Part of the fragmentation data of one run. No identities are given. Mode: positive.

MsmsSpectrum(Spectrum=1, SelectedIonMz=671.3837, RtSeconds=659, ions=[(671.3820, 100), (669.4811, 15), (634.6259, 11), (617.5831, 13), (485.2393, 10), (471.2678, 10), (438.7837, 11), (422.3636, 10), (418.3776, 13), (398.2313, 10), (311.2953, 24), (311.1944, 12), (281.2473, 10), (264.2697, 13), (228.1286, 10), (155.0115, 14), (151.1478, 13), (133.0874, 10)])

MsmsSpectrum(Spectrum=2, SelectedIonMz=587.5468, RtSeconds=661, ions=[(587.5419, 100), (585.5232, 10), (585.4326, 13), (555.4000, 8), (545.3550, 9), (415.2688, 10), (389.3048, 9), (319.2693, 8), (314.2879, 11), (283.2610, 8), (225.2166, 8), (222.1870, 8), (195.1293, 9), (176.9895, 9), (149.1310, 8), (146.1024, 9), (118.8564, 12), (117.0709, 10)])

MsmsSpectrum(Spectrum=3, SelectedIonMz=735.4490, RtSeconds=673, ions=[(735.4512, 59), (733.5610, 18), (695.5440, 12), (669.5380, 20), (647.4454, 12), (613.7046, 14), (576.3242, 15), (497.3078, 17), (459.3055, 16), (414.2088, 13), (410.2576, 12), (387.2333, 13), (260.1563, 15), (184.0738, 100), (164.0088, 36), (147.0050, 15), (140.9776, 12), (109.1028, 15)])

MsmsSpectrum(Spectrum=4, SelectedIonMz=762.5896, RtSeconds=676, ions=[(762.5856, 55), (741.0089, 15), (682.4891, 16), (603.5350, 16), (547.4143, 16), (446.2317, 20), (365.2120, 16), (240.1519, 17), (237.0629, 17), (223.1039, 18), (200.1177, 19), (185.0395, 17), (184.0743, 100), (175.1355, 17), (164.0190, 18), (117.0883, 16), (111.0906, 15), (81.0298, 18)])

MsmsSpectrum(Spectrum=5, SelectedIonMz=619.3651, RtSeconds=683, ions=[(619.3699, 56), (617.5657, 21), (558.0208, 36), (541.0079, 27), (540.0058, 100), (477.9891, 40), (457.9789, 19), (455.9878, 27), (415.9751, 30), (395.9541, 16), (335.1637, 20), (319.7317, 19), (282.2761, 25), (264.2686, 55), (263.2549, 17), (262.2533, 20), (127.9913, 18), (77.0519, 22)])

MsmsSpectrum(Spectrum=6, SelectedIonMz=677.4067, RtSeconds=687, ions=[(677.4086, 100), (675.5722, 21), (675.4620, 24), (674.7056, 20), (663.4604, 22), (607.3765, 20), (591.4976, 18), (533.3343, 19), (525.5972, 17), (495.2729, 20), (416.3636, 19), (383.3429, 17), (339.1660, 18), (337.1884, 20), (303.1746, 17), (300.2845, 19), (197.0390, 32), (89.0587, 19)])

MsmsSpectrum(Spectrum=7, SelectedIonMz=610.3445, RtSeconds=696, ions=[(610.3492, 97), (607.3293, 45), (590.5753, 33), (573.4029, 32), (515.3332, 36), (417.2448, 32), (341.2957, 38), (341.2723, 32), (325.3296, 31), (325.3009, 41), (324.2505, 38), (323.2731, 100), (275.0747, 31), (209.1198, 31), (187.0704, 36), (158.9619, 31), (87.9778, 39), (87.0438, 61)])

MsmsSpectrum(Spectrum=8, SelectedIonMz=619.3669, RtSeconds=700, ions=[(619.3614, 51), (616.5643, 31), (616.4958, 31), (558.0295, 63), (540.0721, 23), (540.0094, 100), (531.1472, 31), (477.9922, 34), (475.9940, 48), (455.9866, 33), (416.9643, 32), (415.9800, 27), (393.9686, 29), (373.9709, 36), (310.9915, 25), (219.1736, 38), (151.8649, 25), (127.9868, 24)])

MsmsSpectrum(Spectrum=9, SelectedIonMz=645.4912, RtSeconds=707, ions=[(609.4171, 15), (608.5243, 13), (608.4214, 100), (587.5477, 12), (577.4891, 19), (576.5001, 36), (530.3773, 10), (424.7855, 11), (422.7967, 11), (282.2850, 10), (264.2724, 13), (262.2563, 19), (258.1432, 11), (227.0879, 11), (177.0900, 11), (139.1072, 11), (114.1343, 11), (97.0629, 11)])

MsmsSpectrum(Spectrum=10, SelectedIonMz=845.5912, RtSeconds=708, ions=[(807.9908, 6), (785.6642, 6), (662.6334, 7), (644.6350, 6), (643.4898, 6), (616.6370, 6), (591.3615, 5), (407.1664, 5), (280.3045, 6), (275.1664, 5), (264.2654, 16), (261.1672, 51), (260.1635, 100), (258.1606, 8), (233.9204, 7), (212.0906, 6), (87.0403, 6), (60.9840, 6)])

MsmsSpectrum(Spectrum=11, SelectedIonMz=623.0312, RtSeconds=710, ions=[(623.0285, 95), (620.5236, 14), (620.3760, 13), (619.3724, 16), (559.0205, 13), (558.0206, 38), (540.0106, 100), (538.0777, 12), (477.9837, 20), (477.0140, 16), (455.9898, 18), (435.0692, 13), (393.9691, 16), (353.2697, 12), (351.9641, 15), (331.9556, 28), (264.2683, 14), (176.0784, 16)])

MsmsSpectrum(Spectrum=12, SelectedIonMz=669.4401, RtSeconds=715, ions=[(669.4421, 100), (653.4738, 12), (604.3939, 16), (584.5054, 11), (558.0606, 17), (530.3768, 12), (508.2728, 11), (377.7903, 13), (361.2721, 17), (311.2983, 11), (299.9646, 11), (283.2669, 18), (282.2722, 11), (245.0968, 14), (233.1555, 11), (107.9639, 13), (95.0816, 11), (87.0439, 23)])

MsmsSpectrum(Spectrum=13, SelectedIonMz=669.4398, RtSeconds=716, ions=[(669.4387, 100), (667.5867, 8), (667.5385, 9), (666.3725, 9), (651.4937, 10), (633.9614, 10), (586.4346, 9), (551.5090, 12), (512.4538, 8), (417.2165, 8), (311.1740, 8), (283.2531, 8), (242.2870, 8), (203.1352, 11), (200.1235, 8), (165.1310, 8), (115.0731, 9), (113.1238, 9)])

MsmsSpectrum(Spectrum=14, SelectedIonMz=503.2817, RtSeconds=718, ions=[(503.2823, 100), (500.5316, 25), (500.3976, 16), (473.1516, 15), (457.2727, 26), (433.3670, 15), (430.2813, 15), (421.2250, 18), (416.4003, 23), (353.2389, 15), (345.3887, 15), (295.2218, 15), (238.0094, 20), (236.1882, 17), (231.1351, 14), (123.1179, 14), (112.0922, 17), (80.9528, 22)])

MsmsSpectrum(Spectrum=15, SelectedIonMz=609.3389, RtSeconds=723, ions=[(609.3340, 100), (607.5693, 9), (607.4392, 10), (607.3254, 24), (607.1725, 14), (563.5491, 11), (550.5301, 11), (497.2899, 10), (474.9955, 9), (418.9802, 9), (323.2643, 8), (308.3050, 9), (283.2668, 9), (252.1456, 11), (251.0609, 14), (242.2821, 9), (129.0595, 9), (86.0640, 9)])

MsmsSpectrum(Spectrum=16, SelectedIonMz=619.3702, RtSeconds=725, ions=[(619.3680, 100), (616.5772, 26), (573.3710, 23), (558.0248, 23), (540.0608, 29), (540.0046, 55), (527.3603, 17), (477.9926, 49), (415.9753, 22), (393.9782, 17), (316.9403, 18), (289.9501, 17), (284.2577, 17), (260.1626, 17), (247.9304, 16), (246.9173, 16), (167.9397, 20), (115.9617, 17)])

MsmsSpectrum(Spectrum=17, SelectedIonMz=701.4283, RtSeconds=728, ions=[(701.4314, 100), (698.6113, 12), (669.4191, 12), (645.3620, 20), (631.5410, 11), (569.3497, 12), (518.9812, 11), (415.2210, 11), (353.1644, 11), (305.1927, 12), (266.2775, 12), (260.1646, 11), (258.2970, 16), (258.1596, 15), (211.0560, 13), (185.0759, 23), (184.0732, 31), (146.0762, 11)])

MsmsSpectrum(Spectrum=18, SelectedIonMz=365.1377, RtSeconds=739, ions=[(363.1677, 81), (347.1685, 52), (328.1865, 42), (312.1698, 100), (310.7956, 62), (279.0787, 55), (277.0864, 59), (269.1497, 81), (264.2704, 42), (259.1349, 72), (249.0746, 94), (243.1372, 66), (239.2504, 73), (211.0100, 56), (201.0019, 42), (164.9982, 70), (143.9960, 84), (110.0769, 70)])

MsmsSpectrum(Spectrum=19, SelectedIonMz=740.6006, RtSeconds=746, ions=[(674.5994, 21), (633.4218, 17), (603.5311, 16), (599.4980, 18), (577.5276, 17), (415.2206, 14), (369.1881, 15), (310.3606, 15), (289.1768, 14), (257.0658, 50), (240.0609, 36), (239.0543, 100), (221.0459, 48), (183.1029, 14), (164.0063, 21), (149.0583, 14), (136.1249, 15), (95.0834, 14)])

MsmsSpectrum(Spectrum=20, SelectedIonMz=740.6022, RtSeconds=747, ions=[(738.5142, 17), (737.4379, 17), (701.4389, 14), (633.4371, 22), (603.5383, 12), (557.3511, 11), (512.2776, 11), (365.7286, 17), (257.0693, 40), (241.0634, 12), (240.0624, 12), (239.0546, 100), (221.0483, 12), (203.1236, 11), (200.1325, 14), (177.0576, 13), (175.1328, 13), (120.9658, 12)])

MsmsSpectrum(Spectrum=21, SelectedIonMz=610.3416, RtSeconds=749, ions=[(610.3441, 100), (607.5527, 27), (598.0284, 24), (550.3300, 19), (533.3162, 19), (341.2808, 24), (341.1977, 19), (334.3150, 25), (314.3555, 18), (305.2569, 20), (283.2650, 32), (264.2726, 33), (242.8364, 22), (186.0875, 21), (175.1356, 18), (116.0732, 18), (115.0849, 25), (113.0752, 22)])

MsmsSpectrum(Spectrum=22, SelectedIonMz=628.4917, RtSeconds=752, ions=[(625.5496, 9), (610.3279, 8), (562.5080, 17), (561.5584, 11), (561.5039, 56), (561.0375, 9), (560.4995, 100), (560.4286, 8), (532.2479, 9), (365.3150, 10), (316.9586, 8), (283.2618, 9), (281.1013, 10), (245.1779, 9), (175.1594, 9), (134.0895, 10), (121.0622, 10), (115.0869, 11)])

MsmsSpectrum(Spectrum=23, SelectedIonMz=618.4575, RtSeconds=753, ions=[(616.5644, 27), (615.4465, 33), (561.5082, 78), (560.5615, 25), (560.5028, 100), (558.3798, 27), (540.0011, 84), (536.9998, 25), (477.9815, 39), (331.9529, 36), (323.2783, 27), (311.3026, 27), (264.2669, 27), (248.9834, 28), (233.8662, 30), (137.0682, 51), (132.9936, 27), (87.0461, 26)])

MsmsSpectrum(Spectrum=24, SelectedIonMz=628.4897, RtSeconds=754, ions=[(626.4751, 5), (625.3093, 4), (562.5100, 13), (561.5034, 38), (560.5770, 6), (560.5024, 100), (560.4288, 4), (531.3117, 4), (501.5098, 4), (475.1426, 4), (467.3708, 4), (437.2198, 4), (360.2220, 4), (342.2812, 4), (341.2817, 4), (247.1922, 4), (162.0948, 4), (99.1183, 5)])

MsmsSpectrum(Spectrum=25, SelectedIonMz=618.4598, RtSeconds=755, ions=[(616.4255, 31), (615.5872, 38), (599.3993, 29), (561.5009, 42), (560.5023, 100), (551.9999, 26), (540.0093, 67), (500.4508, 28), (477.9884, 51), (475.9957, 37), (415.9691, 40), (393.9747, 35), (371.9800, 27), (351.9703, 35), (213.0154, 26), (204.1420, 26), (137.0671, 35), (120.0035, 29)])

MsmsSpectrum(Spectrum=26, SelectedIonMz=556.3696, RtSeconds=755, ions=[(554.5651, 94), (553.5777, 100), (537.6537, 88), (513.3985, 77), (412.1115, 72), (377.0445, 95), (372.1085, 68), (343.0945, 85), (283.2684, 68), (269.2470, 71), (245.0996, 77), (245.0778, 83), (223.1839, 71), (135.1132, 73), (132.1010, 79), (102.0951, 79), (101.0973, 68), (87.0460, 93)])

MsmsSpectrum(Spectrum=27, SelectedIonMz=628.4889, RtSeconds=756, ions=[(626.3816, 4), (625.8985, 4), (610.5615, 4), (562.5063, 11), (561.5056, 52), (560.6418, 4), (560.5023, 100), (554.2907, 4), (544.5341, 5), (484.4298, 4), (367.1669, 4), (355.3415, 5), (287.1487, 5), (264.2661, 4), (165.0847, 4), (115.0835, 7), (103.0776, 5), (80.0592, 6)])

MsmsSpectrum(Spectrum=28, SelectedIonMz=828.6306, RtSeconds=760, ions=[(828.6316, 100), (826.5689, 25), (810.6962, 23), (784.7852, 20), (649.6166, 22), (648.6389, 36), (630.6546, 28), (630.6202, 48), (392.2891, 29), (340.4046, 22), (288.1944, 26), (282.2768, 32), (266.2927, 24), (265.2742, 37), (264.2659, 61), (252.2675, 21), (251.1270, 20), (226.9504, 24)])

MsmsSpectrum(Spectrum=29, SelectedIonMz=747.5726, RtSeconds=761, ions=[(747.5765, 100), (745.5646, 58), (676.6065, 13), (675.6412, 10), (636.4581, 12), (635.4523, 29), (633.4347, 20), (627.4314, 9), (620.5304, 10), (560.5135, 17), (415.2169, 9), (366.2423, 10), (278.9755, 9), (242.0700, 16), (241.0710, 16), (225.0738, 8), (204.1308, 10), (101.0594, 9)])

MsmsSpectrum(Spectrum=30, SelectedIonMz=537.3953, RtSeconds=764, ions=[(537.3932, 67), (520.5060, 3), (493.4406, 2), (490.4953, 3), (369.2030, 2), (311.2979, 3), (284.2940, 2), (283.2843, 3), (282.2801, 18), (266.2817, 3), (265.2725, 14), (264.2690, 100), (264.2287, 3), (256.2638, 9), (253.2736, 4), (252.2697, 12), (120.0972, 2), (82.0664, 3)])

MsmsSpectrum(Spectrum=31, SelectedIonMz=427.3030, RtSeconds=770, ions=[(427.3024, 100), (425.3602, 7), (425.2929, 10), (423.9551, 8), (392.1583, 7), (365.1438, 8), (356.2419, 8), (354.3759, 7), (343.1318, 7), (334.1768, 11), (311.2967, 10), (297.2166, 9), (293.1355, 12), (269.3028, 7), (162.9795, 9)])

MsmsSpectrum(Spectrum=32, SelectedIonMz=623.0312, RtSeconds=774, ions=[(623.0303, 100), (620.5022, 38), (620.3609, 68), (619.3759, 34), (602.4007, 25), (558.0188, 43), (540.0092, 94), (520.0089, 25), (477.9888, 56), (475.9958, 27), (455.9889, 40), (432.3493, 29), (331.9529, 28), (272.9453, 25), (264.2665, 51), (261.1767, 27), (247.2421, 31), (97.1021, 33)])

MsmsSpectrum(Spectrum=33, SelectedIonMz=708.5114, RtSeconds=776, ions=[(665.4600, 22), (664.4580, 64), (663.4454, 58), (642.4631, 13), (641.4934, 20), (609.3876, 27), (608.3932, 33), (607.3896, 100), (552.3335, 32), (551.3273, 89), (496.2797, 16), (495.2697, 38), (424.2621, 14), (313.2920, 13), (239.1211, 15), (184.0781, 21), (165.0517, 15), (123.0386, 17)])

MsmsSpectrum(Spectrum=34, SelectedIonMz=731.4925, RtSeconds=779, ions=[(691.4194, 5), (689.5434, 4), (689.4442, 7), (688.4446, 25), (687.5217, 6), (687.4400, 77), (686.4395, 100), (685.4377, 15), (675.6664, 3), (674.6747, 4), (661.5920, 10), (660.5905, 4), (607.4760, 4), (496.6737, 3), (215.1473, 3), (184.0743, 13), (89.0587, 4), (87.0425, 4)])

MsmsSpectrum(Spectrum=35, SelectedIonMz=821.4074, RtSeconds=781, ions=[(727.5049, 13), (687.4834, 12), (687.4396, 32), (686.4331, 79), (685.5303, 13), (685.4315, 100), (506.3204, 15), (371.2349, 14), (336.1418, 14), (317.1209, 14), (235.1568, 19), (206.1465, 17), (159.0974, 20), (158.1508, 13), (158.0558, 16), (156.1372, 12), (156.0828, 13), (129.0527, 15)])

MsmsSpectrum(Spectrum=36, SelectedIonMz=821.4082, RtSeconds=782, ions=[(726.4487, 13), (687.6603, 13), (687.4451, 22), (686.4333, 68), (685.6080, 16), (685.5529, 13), (685.4373, 100), (685.2697, 13), (667.5270, 15), (536.0601, 14), (533.3619, 17), (532.3065, 13), (244.1700, 15), (159.1974, 15), (159.1032, 15), (158.0957, 15), (156.1359, 26), (90.9767, 15)])

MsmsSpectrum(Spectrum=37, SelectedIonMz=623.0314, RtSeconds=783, ions=[(623.0311, 100), (621.3658, 32), (620.3671, 15), (558.0235, 27), (541.0078, 26), (540.0081, 42), (537.4006, 13), (510.9417, 12), (477.9889, 20), (475.9887, 15), (455.9841, 21), (292.9375, 12), (291.2863, 13), (265.2733, 12), (264.2676, 72), (252.2696, 12), (205.0232, 12), (125.9907, 13)])

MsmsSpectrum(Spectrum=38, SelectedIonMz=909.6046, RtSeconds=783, ions=[(685.4328, 11), (664.4528, 15), (553.3266, 6), (260.1656, 7), (249.7803, 7), (248.1719, 6), (247.1666, 100), (246.1564, 10), (246.0976, 6), (245.1357, 11), (244.2112, 10), (243.9492, 7), (242.2852, 26), (202.1104, 6), (179.8918, 8), (125.0921, 7), (124.0886, 40), (117.0924, 8)])

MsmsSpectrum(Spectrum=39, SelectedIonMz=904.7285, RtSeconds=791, ions=[(904.7155, 6), (753.6047, 7), (665.4598, 7), (664.4594, 12), (663.4540, 19), (609.3834, 7), (283.0192, 6), (248.2435, 6), (247.1665, 78), (243.2847, 19), (242.2856, 100), (227.1960, 7), (204.1363, 6), (168.0685, 6), (166.0183, 6), (145.0951, 6), (124.0875, 31), (85.1022, 6)])

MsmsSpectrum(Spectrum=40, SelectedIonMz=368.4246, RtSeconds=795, ions=[(368.4255, 100), (325.3294, 10), (324.3267, 19), (310.2907, 10), (264.2636, 11), (253.1662, 12), (205.9496, 11), (200.8636, 10), (185.0638, 14), (184.0707, 27), (183.1864, 13), (164.1463, 15), (164.1183, 12), (144.1080, 14), (140.0704, 13), (138.0334, 13), (109.1049, 10), (99.0689, 11)])

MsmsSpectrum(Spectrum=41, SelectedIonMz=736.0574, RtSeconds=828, ions=[(645.0148, 31), (644.0107, 100), (622.0438, 33), (564.1431, 13), (497.7992, 16), (483.0262, 14), (464.3329, 15), (460.0678, 13), (449.3817, 14), (448.9015, 14), (442.9073, 13), (386.0211, 15), (295.9460, 12), (167.0263, 14), (149.0145, 13), (134.9907, 18), (131.0007, 14), (115.0394, 14)])

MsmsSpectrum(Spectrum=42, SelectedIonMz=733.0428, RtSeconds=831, ions=[(645.0084, 20), (644.0097, 100), (638.3367, 9), (622.0251, 10), (616.0004, 12), (592.9384, 13), (586.8455, 10), (536.8421, 15), (414.8718, 10), (397.0301, 12), (386.0444, 11), (377.0164, 11), (374.9241, 11), (323.1632, 10), (212.0240, 13), (149.0120, 10), (115.0358, 16), (114.9917, 11)])

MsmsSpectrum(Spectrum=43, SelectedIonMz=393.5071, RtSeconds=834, ions=[(373.2406, 13), (370.8514, 12), (365.2113, 17), (345.1796, 13), (317.9918, 14), (312.8867, 13), (311.1588, 13), (308.0183, 12), (307.1317, 14), (295.1223, 11), (275.1103, 13), (260.8938, 11), (213.9678, 13), (206.8145, 16), (182.9601, 13), (150.0266, 13), (149.0236, 100), (131.0201, 14)])

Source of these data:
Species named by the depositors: Homo sapiens
Mass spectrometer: maXis
Preparation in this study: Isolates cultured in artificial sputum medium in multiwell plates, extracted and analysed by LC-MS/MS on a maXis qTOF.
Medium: artificial sputum medium
Material: culture
Data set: CF Strains ASM Media
